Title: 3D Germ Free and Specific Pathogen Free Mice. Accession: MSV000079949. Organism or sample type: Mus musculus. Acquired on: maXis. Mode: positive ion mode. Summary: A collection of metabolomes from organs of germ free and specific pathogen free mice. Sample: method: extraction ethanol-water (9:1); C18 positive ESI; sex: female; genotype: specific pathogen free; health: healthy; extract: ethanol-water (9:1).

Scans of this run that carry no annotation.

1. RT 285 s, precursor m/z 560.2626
#M/Z	Rel. Int. %
84.102	19
87.102	13
94.928	16
96.984	10
128.082	11
129.054	11
130.056	10
139.073	10
167.984	10
224.004	10
261.042	11
338.269	11
339.267	15
381.911	11
386.794	10
398.234	10
405.250	11
408.064	12
408.233	11
415.134	12
475.236	11
489.978	15
492.710	17
525.169	13
540.295	10
543.493	10
558.261	10
560.260	100

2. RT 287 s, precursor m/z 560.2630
#M/Z	Rel. Int. %
119.974	10
152.064	9
160.984	13
171.041	9
201.128	12
208.080	9
217.134	12
230.090	11
233.978	9
299.151	10
319.247	11
320.246	9
338.257	10
358.811	9
414.146	11
449.038	13
486.253	9
487.236	9
502.255	10
505.195	10
536.241	9
541.363	12
546.197	11
554.248	12
555.280	9
557.252	10
558.332	9
560.262	100

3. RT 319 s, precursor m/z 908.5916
#M/Z	Rel. Int. %
84.079	11
158.895	9
199.160	12
272.817	8
326.240	9
328.149	10
428.150	9
431.272	13
441.197	8
442.847	8
464.281	100
465.281	47
465.331	11
482.290	43
482.382	10
483.291	20
498.033	11
499.188	8
500.200	11
500.310	22
501.347	9
517.193	12
522.348	8
669.086	10
708.877	8
718.399	10
839.329	8
906.481	11

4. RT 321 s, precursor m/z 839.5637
#M/Z	Rel. Int. %
86.097	13
120.085	11
183.155	9
186.134	12
189.123	10
213.120	9
308.196	10
345.121	10
365.271	9
370.712	11
373.212	10
381.239	10
397.330	17
399.214	16
431.277	100
431.352	18
432.281	42
433.292	9
447.246	10
451.291	12
542.682	10
546.727	11
611.167	9
613.297	13
692.920	9
778.816	10
799.500	11
806.400	10

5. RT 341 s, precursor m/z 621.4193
#M/Z	Rel. Int. %
120.086	13
157.049	11
160.848	12
183.122	10
184.078	14
189.115	11
189.167	13
207.994	13
215.060	11
238.083	11
240.136	11
267.222	13
275.123	13
285.218	11
286.108	16
306.043	14
310.136	11
334.110	13
365.887	12
367.040	13
384.841	11
454.345	12
473.815	11
477.983	13
490.999	13
559.208	12
603.335	10
621.420	100

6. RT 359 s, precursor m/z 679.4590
#M/Z	Rel. Int. %
136.073	12
151.012	9
161.896	10
164.922	8
223.130	9
224.868	9
270.095	9
272.991	9
289.004	10
303.887	9
357.130	9
376.912	12
383.049	11
395.059	9
408.056	11
422.799	11
424.202	9
481.042	9
487.284	11
521.231	10
571.145	9
573.713	9
576.960	10
621.169	9
633.141	8
663.282	9
664.020	8
679.458	100

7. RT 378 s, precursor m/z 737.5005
#M/Z	Rel. Int. %
91.931	15
117.999	14
133.091	14
175.117	13
176.134	14
184.084	13
185.072	14
195.127	20
199.073	15
299.093	15
305.876	14
311.278	13
345.236	14
359.127	17
415.283	14
437.187	19
441.008	16
441.208	14
477.204	13
477.244	15
489.150	13
518.298	13
597.078	14
602.968	17
666.901	12
674.985	12
717.226	12
737.504	100

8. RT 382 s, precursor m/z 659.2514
#M/Z	Rel. Int. %
125.128	14
191.889	13
205.245	13
224.186	15
276.057	14
280.974	14
298.981	34
299.877	12
300.986	14
316.996	13
332.813	12
343.190	50
361.282	22
362.198	15
405.205	14
407.052	13
452.911	16
479.187	65
480.188	16
482.901	13
497.196	100
498.199	16
515.206	27
516.217	18
564.305	13
584.317	14
597.972	14
659.248	44

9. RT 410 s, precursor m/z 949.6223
#M/Z	Rel. Int. %
104.108	8
207.120	8
215.088	8
273.943	10
307.755	7
384.173	6
416.300	6
434.154	7
434.772	6
459.260	10
460.248	6
478.320	6
479.342	8
496.338	100
497.340	54
497.432	7
518.125	8
518.324	26
520.321	6
534.295	14
547.353	6
568.337	7
594.266	7
601.181	6
654.392	6
690.049	6
906.130	6
915.092	6

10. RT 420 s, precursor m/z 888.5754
#M/Z	Rel. Int. %
79.898	5
101.063	8
104.108	29
242.842	6
283.087	7
311.169	6
341.295	5
404.126	5
442.462	5
485.053	7
485.264	19
486.262	12
495.166	10
504.342	5
518.317	5
522.353	5
523.798	6
536.301	5
544.336	100
544.422	11
545.337	45
546.335	9
547.732	5
570.346	5
570.447	6
575.295	7
673.855	6
751.097	6

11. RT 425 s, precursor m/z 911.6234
#M/Z	Rel. Int. %
233.176	9
316.140	8
330.204	8
330.891	9
366.126	10
394.249	8
396.221	10
447.250	9
451.168	8
515.104	11
520.723	10
521.190	14
522.346	8
524.267	8
533.276	9
544.352	8
582.263	11
598.836	8
601.198	10
619.283	8
719.240	10
746.115	8
764.037	9
809.321	9
821.195	8
824.953	10
908.786	10
911.631	100

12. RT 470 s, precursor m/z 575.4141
#M/Z	Rel. Int. %
123.119	16
170.095	11
185.083	9
191.061	10
200.098	10
215.985	11
218.146	13
222.887	10
224.888	10
243.142	9
274.144	8
289.138	11
300.077	9
301.967	10
316.935	11
332.237	11
340.186	11
343.218	9
352.826	8
419.124	12
456.975	10
475.248	10
493.119	9
512.270	10
519.108	10
562.276	10
573.364	12
575.410	100

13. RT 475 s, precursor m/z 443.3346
#M/Z	Rel. Int. %
98.985	9
109.106	11
136.075	10
183.125	6
184.070	11
186.984	8
221.154	7
224.889	7
261.115	9
277.098	6
279.237	8
311.193	11
318.285	7
321.243	10
329.208	11
355.254	6
360.186	9
363.332	6
385.133	13
385.247	11
399.230	7
404.218	8
416.378	7
436.175	5
436.461	8
440.687	6
441.319	12
443.338	100

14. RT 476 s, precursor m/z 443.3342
#M/Z	Rel. Int. %
123.115	12
141.023	8
166.999	12
183.058	6
184.081	8
222.985	10
223.101	12
244.135	6
245.012	7
245.111	8
245.853	6
261.163	7
265.104	7
283.204	7
301.170	8
319.201	7
339.176	11
367.188	6
376.159	5
387.208	8
391.051	8
392.219	6
405.758	10
428.146	6
441.292	7
443.336	100

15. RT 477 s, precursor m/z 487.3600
#M/Z	Rel. Int. %
75.981	10
95.093	16
111.077	11
121.072	15
141.014	11
173.048	10
173.135	12
176.150	11
200.152	9
201.165	10
209.117	12
210.058	10
214.163	10
215.182	11
221.151	12
224.987	12
233.158	9
241.036	12
253.194	11
278.988	10
282.251	11
286.128	15
341.185	12
424.323	11
426.274	11
433.307	11
434.446	14
487.360	100

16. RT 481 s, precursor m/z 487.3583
#M/Z	Rel. Int. %
95.087	8
95.134	6
133.100	11
136.107	5
159.080	13
166.167	11
187.149	9
191.009	7
204.199	11
215.127	8
239.166	7
291.150	10
296.294	6
343.225	10
361.058	10
362.287	9
367.201	12
368.200	6
379.285	9
393.223	8
406.319	9
415.271	6
423.298	7
423.329	9
425.259	6
469.330	9
485.355	8
487.359	100

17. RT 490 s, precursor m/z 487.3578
#M/Z	Rel. Int. %
113.099	9
129.069	10
129.135	8
154.948	7
161.059	12
172.969	12
173.131	7
182.087	9
190.904	7
195.121	8
218.131	9
229.198	8
238.229	7
259.236	8
265.168	9
337.201	7
341.177	12
345.161	7
347.186	9
371.178	6
372.167	7
395.662	9
400.704	8
421.421	7
441.320	8
469.277	6
485.336	12
487.359	100

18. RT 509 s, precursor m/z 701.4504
#M/Z	Rel. Int. %
125.005	3
157.989	3
184.075	21
185.077	3
186.079	3
209.094	3
240.043	2
281.347	2
303.208	2
327.223	4
337.169	3
365.255	2
369.202	2
371.161	7
371.245	3
372.835	3
373.120	4
373.211	100
373.269	4
374.215	23
374.272	3
375.218	5
376.236	3
376.659	3
459.281	3
509.246	3
639.438	3
643.365	3

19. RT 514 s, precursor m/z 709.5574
#M/Z	Rel. Int. %
164.917	9
166.093	9
184.074	12
186.074	14
192.071	9
195.102	7
213.146	8
231.138	7
291.157	7
339.282	7
347.326	7
349.212	19
350.073	7
350.213	9
350.261	8
351.163	9
351.250	18
351.281	13
353.267	100
353.329	15
354.272	19
355.737	8
357.159	8
364.140	7
376.773	7
379.282	73
380.284	33
381.286	13

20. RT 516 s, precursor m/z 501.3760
#M/Z	Rel. Int. %
86.064	9
95.087	11
124.937	7
135.082	9
142.946	9
150.051	6
163.072	8
177.012	6
186.085	7
207.115	8
231.023	8
254.106	7
267.102	7
317.170	9
339.304	6
379.282	7
385.177	8
411.283	6
413.221	6
438.303	7
443.266	5
453.189	6
457.274	9
481.335	7
484.288	5
487.276	6
490.828	6
501.377	100

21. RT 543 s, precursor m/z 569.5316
#M/Z	Rel. Int. %
77.007	12
99.068	11
111.061	13
111.118	11
113.082	14
114.968	14
117.040	14
137.062	12
151.095	14
171.137	12
242.294	12
243.301	13
263.085	13
282.268	12
299.244	15
307.226	11
315.201	12
317.180	13
321.161	13
339.260	13
372.172	13
437.217	13
452.322	13
548.374	13
553.436	11
553.509	13
565.416	14
569.534	100

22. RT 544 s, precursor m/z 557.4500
#M/Z	Rel. Int. %
107.085	12
115.074	11
117.865	8
163.142	9
204.998	10
208.129	8
228.153	8
234.048	11
256.233	12
257.259	8
273.185	9
286.037	9
301.210	100
301.715	10
302.214	16
311.299	8
319.229	13
347.174	11
355.258	9
368.256	8
384.330	9
457.379	8
484.414	11
498.329	8
520.283	8
541.252	8
555.369	10
557.446	8

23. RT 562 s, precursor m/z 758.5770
#M/Z	Rel. Int. %
98.037	12
109.030	12
124.997	13
146.982	13
169.166	10
184.074	100
185.074	12
187.073	10
226.944	11
299.251	10
356.267	11
377.333	11
402.945	12
408.161	11
415.101	12
437.879	12
448.361	10
478.326	13
479.018	12
486.688	14
580.772	11
620.610	11
691.457	14
695.980	12
754.976	13
756.451	16
756.566	11
756.993	11

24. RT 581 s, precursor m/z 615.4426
#M/Z	Rel. Int. %
87.044	16
109.104	9
168.900	12
171.014	9
184.132	9
184.888	12
201.128	10
213.111	11
221.136	13
234.246	12
242.281	13
276.903	10
280.823	10
283.006	15
293.141	11
304.171	9
325.281	10
346.892	12
349.265	9
353.259	10
366.902	9
419.209	11
471.373	11
535.021	10
571.529	12
613.212	9
613.416	10
615.442	100

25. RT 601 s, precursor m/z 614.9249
#M/Z	Rel. Int. %
87.051	48
99.079	45
100.084	29
112.079	35
115.076	35
138.907	27
157.123	100
193.199	29
195.132	26
201.018	28
215.162	41
216.166	33
221.183	29
233.179	34
247.113	32
278.178	30
282.074	31
284.813	30
336.307	26
408.071	30
416.247	27
479.299	30
556.254	26
585.398	33
607.873	29
611.385	35
611.890	40
613.354	52

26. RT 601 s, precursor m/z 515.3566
#M/Z	Rel. Int. %
95.083	10
133.088	12
160.915	14
190.904	9
199.092	13
231.059	11
241.184	9
259.053	10
282.140	10
286.215	13
318.782	11
336.803	12
345.217	9
353.274	8
356.821	9
369.213	9
371.286	13
377.142	9
391.176	9
394.469	11
423.277	12
469.312	9
472.301	10
488.262	9
495.475	12
499.323	11
513.403	10
515.357	100

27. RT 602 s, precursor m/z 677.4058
#M/Z	Rel. Int. %
87.050	10
124.091	13
184.885	9
219.269	10
226.950	11
285.174	10
327.241	12
371.240	9
433.165	15
437.292	10
439.205	9
495.265	69
496.269	14
534.428	11
551.327	86
551.407	10
551.501	9
552.330	19
607.389	100
607.475	9
608.391	38
663.302	10
663.455	40
663.515	9
663.571	9
663.942	11
664.457	23
677.409	27

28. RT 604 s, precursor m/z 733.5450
#M/Z	Rel. Int. %
62.969	13
137.130	15
162.062	12
184.074	74
191.848	14
198.221	12
231.083	11
232.169	16
244.859	10
244.996	11
313.048	12
315.288	14
349.778	12
380.327	15
387.227	13
447.287	11
460.812	12
503.320	13
523.902	14
527.398	11
605.548	12
623.305	11
662.975	13
687.431	12
688.455	19
690.452	13
730.500	11
733.541	100

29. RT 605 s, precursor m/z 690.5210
#M/Z	Rel. Int. %
175.133	9
184.073	7
224.144	7
239.231	8
253.001	8
274.230	8
284.815	8
285.813	8
326.211	9
340.201	7
355.407	9
373.250	7
415.117	8
422.398	7
428.895	8
437.305	8
475.292	10
481.021	9
497.375	7
526.116	9
527.152	8
532.519	7
631.336	8
686.436	30
687.443	100
688.451	23
688.510	10
690.521	27

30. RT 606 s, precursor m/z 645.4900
#M/Z	Rel. Int. %
133.084	13
140.071	17
158.967	10
207.144	9
211.140	12
214.113	9
243.074	9
254.873	12
273.277	13
317.116	10
321.154	12
322.209	20
337.052	11
351.241	21
361.202	9
369.936	10
419.295	11
423.339	11
431.831	9
438.499	13
443.278	9
574.747	10
594.640	13
602.958	11
624.433	19
642.478	9
643.512	10
645.491	100

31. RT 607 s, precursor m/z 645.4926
#M/Z	Rel. Int. %
95.083	19
117.075	17
133.086	14
182.904	14
184.891	16
195.094	15
201.044	14
227.124	15
233.186	17
269.916	13
271.283	16
284.819	12
313.280	12
339.176	12
343.219	14
356.045	17
378.268	12
385.173	12
444.740	13
506.255	12
517.006	14
591.374	18
630.284	12
642.454	12
642.509	13
643.415	13
643.538	13
645.491	100

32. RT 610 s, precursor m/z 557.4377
#M/Z	Rel. Int. %
96.090	7
101.069	8
116.969	7
159.138	10
183.106	7
190.106	6
238.211	8
249.114	7
255.047	8
256.090	6
258.069	10
282.989	6
285.808	6
293.202	6
299.068	8
314.276	6
321.659	7
369.381	6
374.841	7
404.753	6
447.144	6
513.449	7
518.270	7
543.473	6
550.432	7
554.464	6
555.420	8
557.438	100

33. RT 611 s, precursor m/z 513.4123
#M/Z	Rel. Int. %
151.017	10
178.012	9
198.865	8
219.098	9
230.078	9
235.162	8
252.878	7
256.277	10
277.800	7
296.359	7
298.838	7
302.094	10
326.174	10
336.797	7
341.144	10
343.133	8
344.231	9
347.073	8
363.798	7
401.246	10
424.799	7
426.801	8
455.306	12
473.347	10
510.359	8
511.150	7
511.303	8
513.407	100

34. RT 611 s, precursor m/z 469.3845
#M/Z	Rel. Int. %
83.050	10
115.954	15
138.928	11
183.176	13
194.184	6
194.209	6
211.073	12
215.156	7
241.193	13
242.848	10
246.835	10
275.083	12
275.344	9
284.815	9
296.968	11
315.719	10
335.171	8
347.218	13
427.352	9
428.194	7
431.215	10
449.278	7
462.092	11
467.368	5
467.544	6
469.387	100

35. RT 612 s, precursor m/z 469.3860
#M/Z	Rel. Int. %
88.052	6
95.085	7
135.121	6
153.132	5
156.146	6
160.918	5
176.068	7
197.137	7
235.150	4
242.220	4
243.974	5
254.255	6
255.115	7
273.014	5
278.248	6
285.124	4
287.158	7
289.189	4
297.130	5
299.155	6
339.220	5
351.212	5
396.278	5
435.428	4
467.317	7
467.523	4
469.385	100

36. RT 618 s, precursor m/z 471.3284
#M/Z	Rel. Int. %
123.044	8
136.126	8
143.113	11
148.979	9
151.005	8
163.905	8
164.922	9
223.121	9
226.953	11
232.897	8
265.107	11
273.957	8
284.818	8
302.959	9
306.095	9
331.148	12
347.274	11
350.214	12
357.152	10
391.817	9
415.210	9
425.402	11
426.982	8
431.174	10
433.373	10
468.430	9
469.387	71
471.329	100

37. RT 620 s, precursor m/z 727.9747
#M/Z	Rel. Int. %
87.046	11
115.081	10
162.901	10
175.136	10
191.911	14
200.123	12
201.859	15
206.144	15
206.889	10
208.896	13
215.179	12
216.105	12
223.879	13
261.176	10
279.178	17
371.160	13
459.703	12
469.252	11
526.905	11
584.506	11
646.960	15
685.434	100
686.025	11
686.435	68
686.619	11
687.440	12
725.000	12
727.979	18

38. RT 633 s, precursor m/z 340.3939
#M/Z	Rel. Int. %
86.101	10
91.056	14
112.895	10
174.104	7
179.184	17
182.195	10
184.888	9
242.291	9
256.835	7
296.296	11
296.325	8
297.311	11
338.876	8
340.391	100

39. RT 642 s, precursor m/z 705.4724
#M/Z	Rel. Int. %
115.076	82
157.123	76
157.143	84
167.096	81
177.138	87
197.925	70
198.112	70
208.892	100
215.182	86
216.919	90
229.141	76
245.118	81
258.168	99
261.163	76
316.196	71
334.899	99
334.935	76
372.166	91
373.162	81
386.688	70
395.810	77
417.230	75
437.030	76
464.999	99
485.303	86
530.342	79
603.388	92
664.460	79

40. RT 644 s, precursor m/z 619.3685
#M/Z	Rel. Int. %
82.949	15
158.963	15
181.017	14
208.895	18
227.133	19
243.031	14
251.120	18
255.235	15
259.179	18
284.815	15
287.145	17
302.828	17
327.821	16
343.207	14
351.115	17
385.766	13
397.310	14
416.966	13
491.316	14
499.270	14
559.531	25
559.567	17
559.621	15
573.353	15
574.346	24
592.360	14
616.412	15
619.365	100

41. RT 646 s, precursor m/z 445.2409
#M/Z	Rel. Int. %
118.992	12
149.025	12
167.071	14
168.036	14
190.117	13
198.135	11
221.154	18
233.228	12
241.033	13
249.005	13
259.128	12
269.844	14
275.140	10
295.204	12
299.158	9
299.255	13
303.160	15
315.155	14
353.230	9
385.181	8
386.293	8
389.100	7
399.235	37
400.231	13
443.249	10
443.286	20
443.329	22
445.241	100

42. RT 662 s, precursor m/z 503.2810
#M/Z	Rel. Int. %
114.869	11
123.121	12
134.019	12
139.019	10
147.003	11
178.054	11
184.887	10
186.888	13
196.072	13
202.993	11
226.947	11
250.893	12
255.006	11
258.190	10
268.998	15
273.151	13
288.749	14
314.276	12
325.202	15
339.156	13
353.236	10
411.322	11
457.280	12
457.399	13
463.182	11
500.309	10
501.332	13
503.284	100

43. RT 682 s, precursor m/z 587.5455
#M/Z	Rel. Int. %
82.945	8
135.003	10
144.986	11
148.001	8
167.078	8
197.081	8
213.015	8
232.021	8
233.173	10
234.901	10
261.890	9
308.849	10
324.919	9
328.927	11
335.139	9
353.794	11
359.297	9
374.919	9
399.270	8
411.956	10
441.476	9
455.540	9
455.863	10
467.089	9
471.395	9
529.048	8
551.334	9
587.549	100

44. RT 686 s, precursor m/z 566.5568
#M/Z	Rel. Int. %
80.951	13
135.003	14
163.000	11
177.117	10
185.897	18
222.931	12
226.950	11
262.153	11
264.266	100
265.273	22
270.967	12
282.282	26
285.822	12
292.300	11
296.889	14
299.303	25
300.314	11
307.902	15
310.219	12
311.310	22
312.308	11
327.342	18
345.246	13
371.167	11
372.186	11
524.994	12
563.855	12
566.559	11

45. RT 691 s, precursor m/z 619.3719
#M/Z	Rel. Int. %
80.952	15
82.951	22
131.033	16
135.006	14
155.073	18
161.131	15
164.923	16
207.093	14
216.922	14
216.977	16
220.963	15
242.026	14
251.008	15
305.148	14
333.189	14
352.823	16
381.015	16
406.341	18
455.347	25
478.246	16
497.161	14
512.345	15
573.364	25
574.367	15
617.402	39
617.439	16
617.575	17
619.368	100

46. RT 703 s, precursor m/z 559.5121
#M/Z	Rel. Int. %
145.007	10
150.056	10
158.962	10
162.053	10
165.014	13
172.074	8
178.121	9
225.995	10
226.952	8
251.785	8
293.178	9
320.032	11
345.146	8
355.174	10
356.194	9
362.192	10
385.180	9
423.988	9
425.258	11
455.204	10
467.720	8
503.458	8
515.234	8
515.319	21
516.314	14
557.441	17
557.553	13
559.513	100

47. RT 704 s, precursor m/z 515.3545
#M/Z	Rel. Int. %
80.953	15
107.969	14
135.004	11
139.899	12
149.035	12
172.993	13
176.079	11
184.892	18
184.983	10
226.202	12
227.028	17
228.922	15
247.135	15
256.262	26
257.265	11
265.178	12
279.120	12
282.111	14
283.277	12
288.919	12
331.137	15
339.245	12
342.787	16
439.331	12
470.323	14
480.201	11
513.405	11
515.349	100

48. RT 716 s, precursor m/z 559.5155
#M/Z	Rel. Int. %
80.953	35
107.966	26
135.009	37
146.912	25
158.963	54
160.976	28
162.998	28
174.051	35
183.076	31
190.068	28
226.960	43
232.088	27
233.191	28
282.281	25
294.934	25
296.989	25
306.130	26
330.837	26
359.214	28
371.151	25
476.289	25
515.316	39
516.314	26
526.007	32
539.002	25
557.467	50
557.528	26
559.515	100

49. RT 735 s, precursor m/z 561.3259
#M/Z	Rel. Int. %
88.995	13
138.902	12
158.965	27
169.050	12
199.028	16
207.138	13
208.890	12
209.085	12
217.097	15
218.910	14
230.984	14
242.944	12
254.899	15
283.130	13
291.826	13
333.159	13
357.160	14
492.357	14
501.298	14
503.290	15
515.316	21
516.313	15
541.571	13
559.330	13
559.376	81
559.518	81
559.589	13
561.326	100

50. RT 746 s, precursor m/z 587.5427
#M/Z	Rel. Int. %
90.988	14
101.060	10
128.956	11
142.889	11
158.962	22
200.950	12
217.998	14
226.951	10
243.122	11
264.850	11
314.892	11
329.105	11
339.148	11
342.919	11
366.782	16
371.166	11
376.053	10
397.268	12
405.728	11
417.114	14
461.386	12
489.275	11
527.459	12
529.433	12
565.365	12
584.939	10
585.525	14
587.544	100

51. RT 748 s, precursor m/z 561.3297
#M/Z	Rel. Int. %
87.049	20
90.981	30
158.961	12
187.004	14
190.900	20
200.955	11
209.109	13
226.862	12
248.937	11
297.913	12
299.057	16
301.216	13
309.004	12
329.203	12
342.179	14
357.162	12
386.260	11
427.164	12
457.271	11
512.444	12
515.318	14
516.336	17
516.398	11
546.024	12
559.145	13
559.386	87
559.520	100
561.333	41
